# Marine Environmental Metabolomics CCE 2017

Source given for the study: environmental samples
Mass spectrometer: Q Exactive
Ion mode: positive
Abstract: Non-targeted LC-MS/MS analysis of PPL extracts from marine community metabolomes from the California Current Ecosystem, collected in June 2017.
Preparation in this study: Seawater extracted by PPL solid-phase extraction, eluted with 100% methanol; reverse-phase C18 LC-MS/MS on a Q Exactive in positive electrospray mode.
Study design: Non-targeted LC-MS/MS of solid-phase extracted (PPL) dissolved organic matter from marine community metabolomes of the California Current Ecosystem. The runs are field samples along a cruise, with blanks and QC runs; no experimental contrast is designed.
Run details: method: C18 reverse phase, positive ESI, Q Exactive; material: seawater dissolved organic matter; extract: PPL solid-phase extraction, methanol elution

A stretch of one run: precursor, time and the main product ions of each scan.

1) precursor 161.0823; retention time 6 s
strong (>30%): 93.0449 120.0559 121.0637 161.0827
medium (5-30%): 79.0294 92.0497 95.0605 96.0445 107.0608 108.0558 111.0555 119.0607 134.0715 136.0509

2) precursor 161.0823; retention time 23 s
strong (>30%): 93.0449 120.0558 121.0636 161.0827
medium (5-30%): 79.0294 92.0496 94.0528 95.0605 96.0445 108.0560 111.0556 119.0605 134.0715
weak (<5%): 119.0339

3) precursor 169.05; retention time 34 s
strong (>30%): 128.0195
medium (5-30%): 100.0245 105.0035 110.0088 118.0351 146.0301
weak (<5%): 82.0142 86.9928 136.0458 151.0357

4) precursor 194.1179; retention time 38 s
strong (>30%): 135.0442 194.1178
weak (<5%): 107.0493 176.1071

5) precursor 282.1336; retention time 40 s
strong (>30%): 282.1340
medium (5-30%): 149.0963 151.0756 178.0865 191.1067 194.1179 224.0922 236.1284 240.1233
weak (<5%): 132.0808 160.0760 176.1071 218.1184 222.1127

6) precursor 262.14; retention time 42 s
strong (>30%): 202.1232 216.1033 244.1331
medium (5-30%): 188.1082 192.1023 216.1386 218.1176 218.1534 244.0954 244.1711

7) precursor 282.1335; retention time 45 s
strong (>30%): 282.1342
medium (5-30%): 149.0964 151.0761 178.0866 194.1180 224.0922 236.1282
weak (<5%): 131.0858 134.0963 191.1072 222.1131 222.1495 240.1237 264.1239

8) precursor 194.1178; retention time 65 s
strong (>30%): 135.0442 194.1180
medium (5-30%): 170.9736
weak (<5%): 82.9334 107.0491 141.9707 142.9786 149.0600 166.0862 176.0714 176.1067

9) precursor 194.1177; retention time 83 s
strong (>30%): 135.0442 194.1178
weak (<5%): 107.0495 141.9708 142.9784 149.0601 170.9736 176.0708 176.1073

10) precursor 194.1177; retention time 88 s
strong (>30%): 135.0442 194.1178
weak (<5%): 107.0492 142.9783 149.0601 170.9738 176.0713 176.1066

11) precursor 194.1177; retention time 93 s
strong (>30%): 135.0443 194.1178
weak (<5%): 107.0494 141.9707 142.9785 148.0759 149.0598 166.0865 170.9728 176.0698 176.1070

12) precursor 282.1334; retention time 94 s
strong (>30%): 282.1343
medium (5-30%): 149.0967 151.0758 178.0865 194.1176 224.0921 236.1284 240.1222 264.0870 264.1247
weak (<5%): 160.0761 191.1069 218.1183 246.0773

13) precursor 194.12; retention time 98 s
strong (>30%): 135.0442 194.1178
weak (<5%): 107.0491 142.9782 149.0599 166.0865 170.9734 176.0709 176.1067

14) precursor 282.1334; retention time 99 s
strong (>30%): 282.1341
medium (5-30%): 149.0967 151.0757 178.0865 194.1178 224.0924 236.1284
weak (<5%): 107.0856 176.1077 191.1072 222.1134 240.1227 264.0873 264.1216

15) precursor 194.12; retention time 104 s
strong (>30%): 135.0442 194.1178
weak (<5%): 107.0494 141.9704 142.9784 147.1173 148.1127 149.0599 166.0863 170.9732 176.0697 176.1068

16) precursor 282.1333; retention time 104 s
strong (>30%): 282.1340
medium (5-30%): 149.0963 151.0758 178.0865 191.1069 194.1179 224.0921 236.1285 240.1234
weak (<5%): 107.0858 132.0811 176.1071 264.0882 264.1200

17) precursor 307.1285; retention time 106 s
strong (>30%): 307.1295
medium (5-30%): 245.1288 289.1183
weak (<5%): 143.0855 145.1015 157.1016 173.0963 215.1431 243.1134 261.1222 271.1069 289.0830 289.1517 290.1021

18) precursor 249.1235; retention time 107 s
strong (>30%): 249.1244
medium (5-30%): 158.0965 172.0999 187.1234 231.1139
weak (<5%): 133.1012 144.0808 202.0867 203.1204 213.1025 231.0773 231.1502 232.0971 232.1344

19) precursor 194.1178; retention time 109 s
strong (>30%): 135.0443 194.1179
weak (<5%): 107.0493 142.9786 147.1171 148.0760 148.1122 149.0604 166.0863 170.9732 176.0708 176.1073

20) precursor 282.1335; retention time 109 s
strong (>30%): 282.1341
medium (5-30%): 149.0963 151.0756 178.0866 191.1071 194.1178 224.0923 236.1285 240.1231
weak (<5%): 132.0806 160.0759 222.1127 264.0867 264.1199

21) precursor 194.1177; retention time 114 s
strong (>30%): 135.0443 194.1178
weak (<5%): 107.0493 142.9783 147.1169 148.0758 148.1122 149.0602 166.0870 170.9729 176.0708 176.1067

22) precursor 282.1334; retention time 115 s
strong (>30%): 236.1284 282.1337
medium (5-30%): 149.0964 151.0756 178.0865 191.1067 194.1179 224.0922 240.1234
weak (<5%): 105.0700 160.0760 176.1070 218.1178 222.1126

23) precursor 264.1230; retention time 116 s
strong (>30%): 264.1235
medium (5-30%): 246.1123
weak (<5%): 160.1118 172.0762 176.1072 190.0866 200.1074 202.1224 218.0824 218.1177 219.1131 220.1340 222.1132 246.1503

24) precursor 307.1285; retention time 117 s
strong (>30%): 307.1292
medium (5-30%): 261.1229 289.1177
weak (<5%): 124.0758 145.1017 173.0963 218.1181 229.0975 245.1286 263.1386 271.1070 289.0810 289.1505 290.1045

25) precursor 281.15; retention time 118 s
strong (>30%): 281.1502
medium (5-30%): 245.1288 263.1032 263.1392
weak (<5%): 119.0857 123.0795 136.0761 175.0760 219.1137 221.1311 235.1087 263.0660 264.0869 264.1234

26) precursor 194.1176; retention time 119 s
strong (>30%): 135.0442 194.1178
medium (5-30%): 147.1170 176.1070
weak (<5%): 107.0493 148.0759 148.1120 149.0600 166.0865 170.9734 176.0708 177.1026

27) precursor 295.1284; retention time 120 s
strong (>30%): 295.1295
medium (5-30%): 138.0916 249.1237 259.1078 277.0817 277.1180 277.1530 278.1026
weak (<5%): 161.0965 231.1142 232.0974 235.1080 250.1083 251.1402

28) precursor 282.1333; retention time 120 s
strong (>30%): 282.1336
medium (5-30%): 149.0963 151.0756 178.0865 191.1069 194.1178 224.0921 236.1283 240.1232
weak (<5%): 105.0700 132.0809 160.0757 222.1128 264.1207

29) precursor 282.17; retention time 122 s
strong (>30%): 282.1701
medium (5-30%): 149.0963 151.0757 178.0865 194.1181 224.0922 236.1283 246.1326 264.0847
weak (<5%): 191.1069 237.1237 240.1228 264.1229 264.1596

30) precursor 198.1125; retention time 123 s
strong (>30%): 166.0865
medium (5-30%): 123.0680 151.0630 198.1118
weak (<5%): 120.0447 122.0602 134.0601 138.0912 170.0816 180.0654 180.1007

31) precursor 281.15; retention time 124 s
strong (>30%): 281.1494
medium (5-30%): 245.1287 263.1387
weak (<5%): 124.0758 136.0757 219.1133 221.0919 221.1295 235.1064 236.0916 263.0652 263.1028 264.0850 264.1232

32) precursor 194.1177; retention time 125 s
strong (>30%): 135.0442 194.1178
medium (5-30%): 176.1071
weak (<5%): 107.0491 147.1169 148.0758 148.1121 149.0599 166.0863 170.9730 176.0703

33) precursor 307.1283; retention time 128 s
strong (>30%): 307.1295
medium (5-30%): 245.1286 261.1229 289.0812 289.1183 289.1537
weak (<5%): 124.0758 173.0965 219.1130 244.0972 246.1125 263.1395 271.1046 290.1020

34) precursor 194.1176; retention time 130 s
strong (>30%): 135.0442 194.1179
medium (5-30%): 176.1071
weak (<5%): 107.0490 148.0756 148.1119 149.0596 166.0863 170.9732 176.0710

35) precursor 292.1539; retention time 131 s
strong (>30%): 292.1548
medium (5-30%): 110.0966 274.1444
weak (<5%): 96.0810 119.0859 162.0918 176.1433 228.1388 246.1144 246.1492 248.1283 256.1347 274.1092 275.1400

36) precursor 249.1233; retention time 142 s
strong (>30%): 231.1143 231.1494 249.1241
medium (5-30%): 203.1202
weak (<5%): 131.0857 161.0963 176.1076 188.1438 203.0695 204.1022 205.1344 214.1235 231.0422 231.0821

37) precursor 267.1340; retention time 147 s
strong (>30%): 249.1238 267.1346
medium (5-30%): 166.1230 175.0749 203.1207 204.1026 221.1311 222.1122 231.1143 249.0883 250.1077
weak (<5%): 119.0857 147.0806 221.0806

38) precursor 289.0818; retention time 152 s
strong (>30%): 271.0714 289.0830
medium (5-30%): 155.1181 184.0759 227.0818
weak (<5%): 137.1077 163.0872 181.0978 188.0706 231.0851 245.0925 245.1285 271.1042

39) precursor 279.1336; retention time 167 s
strong (>30%): 279.1363
medium (5-30%): 173.0957 233.1288 243.1148 261.0872 261.1234 261.1602 262.1075
weak (<5%): 122.0712 124.0759 145.1017 165.1132 234.1120 235.1456

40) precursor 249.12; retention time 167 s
strong (>30%): 231.1135
medium (5-30%): 161.0965 162.0917 203.1187 204.1017 216.0905 231.1479 232.0969
weak (<5%): 131.0856 143.0860 157.1015 175.0759 189.0908 214.0865

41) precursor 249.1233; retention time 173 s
strong (>30%): 231.1133 249.1239
medium (5-30%): 203.1205 216.0897
weak (<5%): 188.0944

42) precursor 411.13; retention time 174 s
strong (>30%): 213.0912 227.1066 241.0863 255.1017 273.1131 287.0928 301.1077 329.1026 347.1148 365.1278 375.1071 393.1214 411.1252
medium (5-30%): 393.1662

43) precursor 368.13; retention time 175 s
strong (>30%): 304.1190 322.1300 332.1145 350.1259 350.1633
medium (5-30%): 260.1289 276.0892 276.1236 286.1092 290.1033 305.1054 308.1135 322.0937 351.1127

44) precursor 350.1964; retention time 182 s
strong (>30%): 350.1982
medium (5-30%): 332.1879
weak (<5%): 124.1124 258.1155 286.1107 288.1966 304.1187 304.1570 306.2090 314.1049 314.1422 332.1171 332.1534 333.1447

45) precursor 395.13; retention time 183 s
strong (>30%): 285.1125 313.1082 331.1205 349.1342 359.1167 377.1289
medium (5-30%): 215.1078 241.1218 243.1013 257.1170 267.1017 271.0973 303.1241 377.1709

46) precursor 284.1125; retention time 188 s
strong (>30%): 266.1023 284.1127
medium (5-30%): 107.0856 151.0756 192.1020 220.0963 238.1076 248.0553 266.0682 266.1464
weak (<5%): 133.0652 164.1074 220.0608 248.0927

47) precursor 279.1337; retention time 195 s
strong (>30%): 147.0918 247.1079 279.1338
medium (5-30%): 124.0759 173.0958 176.0947 188.1082 203.1185 216.1026 233.1289 234.1134 235.1084 261.1230 262.1073

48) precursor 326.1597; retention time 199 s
strong (>30%): 280.1541 326.1603
medium (5-30%): 88.0395 94.0652 95.0856 140.0708 166.0862 212.0918 216.1382 234.1489 262.1084 262.1440 308.1132 308.1494

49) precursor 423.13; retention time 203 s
strong (>30%): 359.1111 359.1551 387.1030 405.1147 405.1719 423.1299
medium (5-30%): 227.1075 285.1115 313.1066 331.1152 341.1023 341.1402 377.1234 387.1558

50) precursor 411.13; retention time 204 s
strong (>30%): 227.1079 255.1016 257.1172 273.1127 287.0916 301.1071 319.1188 329.1023 329.1391 347.1144 365.1231 375.1021 393.1154 393.1626

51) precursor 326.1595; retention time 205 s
strong (>30%): 280.1541 326.1598
medium (5-30%): 88.0394 94.0652 95.0856 126.0550 140.0706 166.0863 186.0761 212.0918 216.1385 234.1489 262.1436 308.1490

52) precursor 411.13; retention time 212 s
strong (>30%): 215.1070 255.1019 273.1125 283.0967 301.1071 329.1027 329.1390 347.1141 347.1541 365.1252 375.1037 375.1516 393.1127 393.1681

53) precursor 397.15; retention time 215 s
strong (>30%): 245.1170 259.0955 269.1175 273.1123 287.0916 287.1281 297.1119 315.1230 333.0971 333.1346 343.1187 361.1306 379.1448 397.1507

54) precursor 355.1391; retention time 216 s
strong (>30%): 173.0961 203.1069 217.0867 217.1225 227.1075 231.1014 245.1171 273.1125 291.0865 291.1234 301.1068 319.1201 337.1336 355.1412

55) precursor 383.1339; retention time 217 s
strong (>30%): 215.1076 227.1074 229.1226 231.1014 255.1019 259.0958 273.1123 291.1230 301.1072 319.1190 337.1302 347.1139 365.1241 383.1343

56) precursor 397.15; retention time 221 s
strong (>30%): 215.1069 227.1071 241.1223 269.1172 273.1124 287.1278 297.1118 315.1230 333.0973 333.1347 343.1186 361.1303 379.1430 397.1516

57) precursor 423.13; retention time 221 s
strong (>30%): 313.1071 341.1021 341.1364 359.1113 359.1515 387.1495 405.1209 405.1691 423.1277
medium (5-30%): 227.1080 285.1122 295.1325 313.1439 331.1187

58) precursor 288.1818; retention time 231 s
strong (>30%): 130.0654 228.1502 229.1342 271.1559
medium (5-30%): 114.1029 115.0869 140.0822 150.1282 159.0922 187.0872 212.1435 253.1077 256.0596 270.1852

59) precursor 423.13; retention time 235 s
strong (>30%): 313.1434 341.1402 359.1117 359.1522 387.1487 405.1214 405.1660 423.1266
medium (5-30%): 253.1230 285.1123 295.1327 313.1068 341.1024 369.1348

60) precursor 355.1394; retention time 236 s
strong (>30%): 157.1013 187.1124 189.0913 203.1069 217.1229 229.1228 231.1016 245.1178 273.1124 291.1227 309.1348 319.1181 337.1312 355.1394

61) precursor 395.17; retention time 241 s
strong (>30%): 215.1072 257.1174 285.1119 303.1228 313.1068 313.1437 331.1187 331.1559 349.1306 359.1138 359.1517 377.1255 377.1635 395.1750

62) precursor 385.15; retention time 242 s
strong (>30%): 173.0966 187.1122 215.1069 243.1015 257.1175 275.0949 275.1261 285.1121 303.1223 321.0973 321.1342 331.1181 349.1295 367.1397

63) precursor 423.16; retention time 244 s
strong (>30%): 285.1120 299.1274 313.1062 313.1437 331.1184 341.1028 341.1391 359.1097 359.1519 369.1344 377.1204 387.1472 405.1187 405.1637

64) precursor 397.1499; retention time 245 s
strong (>30%): 227.1073 241.1228 269.1177 271.1329 273.1124 287.1277 297.1119 315.1227 333.1338 343.1179 351.1454 361.1296 379.1387 397.1482

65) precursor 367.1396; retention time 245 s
strong (>30%): 203.1064 215.1071 231.1015 241.1226 245.1181 259.0966 259.1331 287.1276 305.1016 305.1381 315.1227 333.1342 351.1077 351.1466

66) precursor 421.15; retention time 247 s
strong (>30%): 357.1319 403.1348 421.1498
medium (5-30%): 241.1220 283.1328 297.1127 311.1278 329.1393 339.1231 339.1565 375.1471 385.1238 385.1680 403.1811

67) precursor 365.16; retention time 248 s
strong (>30%): 157.1015 227.1070 241.1224 255.1020 255.1382 273.1127 283.1331 301.1074 301.1439 319.1195 319.1561 329.1401 347.1154 347.1537

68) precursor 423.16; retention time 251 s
strong (>30%): 241.1224 253.1230 285.1125 295.1326 313.1439 323.1281 341.1023 341.1399 359.1119 359.1507 377.1199 387.1460 405.1182 405.1621

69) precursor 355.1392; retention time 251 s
strong (>30%): 187.1123 203.1069 217.1227 227.1072 231.1016 245.1171 263.1280 273.1124 291.1228 301.1072 309.1344 319.1182 337.1288 355.1364

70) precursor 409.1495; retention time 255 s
strong (>30%): 299.1279 317.1394 327.1233 345.1347 363.1459 373.1294 391.1378 409.1511
medium (5-30%): 215.1073 253.1227 257.1169 281.1178 285.1123 327.1597

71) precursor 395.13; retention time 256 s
strong (>30%): 257.1185 271.1312 285.1122 303.1227 313.1073 313.1436 331.1184 331.1548 349.1301 359.1134 359.1513 377.1244 377.1631 395.1328

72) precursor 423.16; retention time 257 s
strong (>30%): 173.0965 295.1330 299.1275 313.1068 313.1434 323.1279 341.1398 359.1121 359.1509 369.1344 377.1648 387.1472 405.1171 405.1624

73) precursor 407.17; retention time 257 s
strong (>30%): 297.1117 315.1235 325.1436 343.1186 343.1559 361.1261 363.2363 371.1520 389.1183 389.1667 407.1749
medium (5-30%): 269.1185 297.1482 361.1698

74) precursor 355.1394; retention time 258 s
strong (>30%): 187.1119 189.0918 203.1068 217.1225 227.1069 231.1019 245.1170 263.1277 273.1120 291.1227 309.1339 319.1179 337.1289 355.1382

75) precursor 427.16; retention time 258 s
strong (>30%): 173.0960 201.0913 215.1066 281.1166 285.1121 299.1274 303.1229 317.1386 327.1227 345.1341 363.1450 373.1266 391.1382 409.1518

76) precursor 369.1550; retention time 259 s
strong (>30%): 171.1170 173.0961 187.1118 189.0909 231.1018 241.1225 245.1165 259.1327 287.1275 305.1017 305.1382 315.1222 333.1340 351.1459

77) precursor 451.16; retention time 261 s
strong (>30%): 341.1388 369.1312 387.1437 415.1333 433.1496 451.1606
medium (5-30%): 109.0650 211.1123 227.1081 295.1325 313.1432 323.1278 369.1710 447.3470

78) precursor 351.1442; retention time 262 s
strong (>30%): 199.1119 217.1224 227.1074 241.1226 245.1167 259.1331 269.1172 287.1280 305.1390 315.1233 333.1347 351.1463
medium (5-30%): 157.1015 273.1125

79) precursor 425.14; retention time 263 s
strong (>30%): 269.1175 297.1119 315.1227 325.1440 343.1176 343.1553 361.1288 361.1659 379.1364 389.1162 389.1674 407.1277 407.1768 425.1413

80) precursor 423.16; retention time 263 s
strong (>30%): 225.1283 239.1076 267.1379 281.1165 285.1125 295.1328 299.1281 313.1436 341.1391 359.1510 369.1340 377.1642 387.1446 405.1580

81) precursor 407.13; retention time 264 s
strong (>30%): 325.1438 343.1560 389.1657 407.1323
medium (5-30%): 255.1383 297.1483 315.1275 315.1588 325.1069 343.1178 361.1273 361.1692 371.1499 389.1232

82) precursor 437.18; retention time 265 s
strong (>30%): 283.1326 327.1224 327.1599 337.1436 345.1347 355.1551 373.1243 373.1696 383.1509 391.1358 401.1230 401.1678 419.1342 419.1838

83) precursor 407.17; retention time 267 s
strong (>30%): 315.1218 325.1437 343.1182 343.1553 371.1506 389.1227 389.1640 407.1734
medium (5-30%): 227.1067 269.1175 297.1115 297.1482 361.1266 361.1647

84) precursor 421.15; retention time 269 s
strong (>30%): 403.1330 421.1494
medium (5-30%): 267.1383 269.1170 311.1278 329.1395 339.1230 339.1598 357.1341 357.1712 375.1443 385.1210 385.1712 403.1801

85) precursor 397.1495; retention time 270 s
strong (>30%): 241.1229 245.1177 269.1172 273.1125 287.1278 305.1380 315.1221 315.1589 333.1335 351.1443 361.1288 361.1670 379.1375 397.1440

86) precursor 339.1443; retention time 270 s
strong (>30%): 173.0962 187.1122 201.1275 215.1075 229.1228 233.1167 247.1328 257.1172 261.1121 275.1280 293.1394 303.1227 321.1346 339.1462

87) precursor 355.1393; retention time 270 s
strong (>30%): 203.1067 217.1224 227.1077 231.1018 245.1174 263.1268 273.1121 273.1482 291.1226 309.1312 319.1175 319.1543 337.0187 337.1289

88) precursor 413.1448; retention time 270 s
strong (>30%): 187.1122 215.1072 243.1380 257.1176 285.1165 285.1486 303.1228 331.1179 331.1547 349.1289 349.1667 359.1526 377.1171 395.1270

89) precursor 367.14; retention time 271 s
strong (>30%): 171.1169 215.1073 229.1227 257.1179 275.1279 285.1123 285.1487 303.1227 303.1587 321.1341 331.1176 331.1546 349.1299 367.1389

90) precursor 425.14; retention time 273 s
strong (>30%): 109.0651 269.1172 297.1118 299.1278 315.1225 343.1180 343.1550 361.1280 361.1653 379.1382 389.1151 389.1672 407.1337 407.1835

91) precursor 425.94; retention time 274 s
strong (>30%): 262.8702
medium (5-30%): 327.1227 345.1346 363.1437 373.1257 391.1384 408.1693 409.1443
weak (<5%): 281.1183 299.1273 344.1558 362.1291 362.1646 390.1579
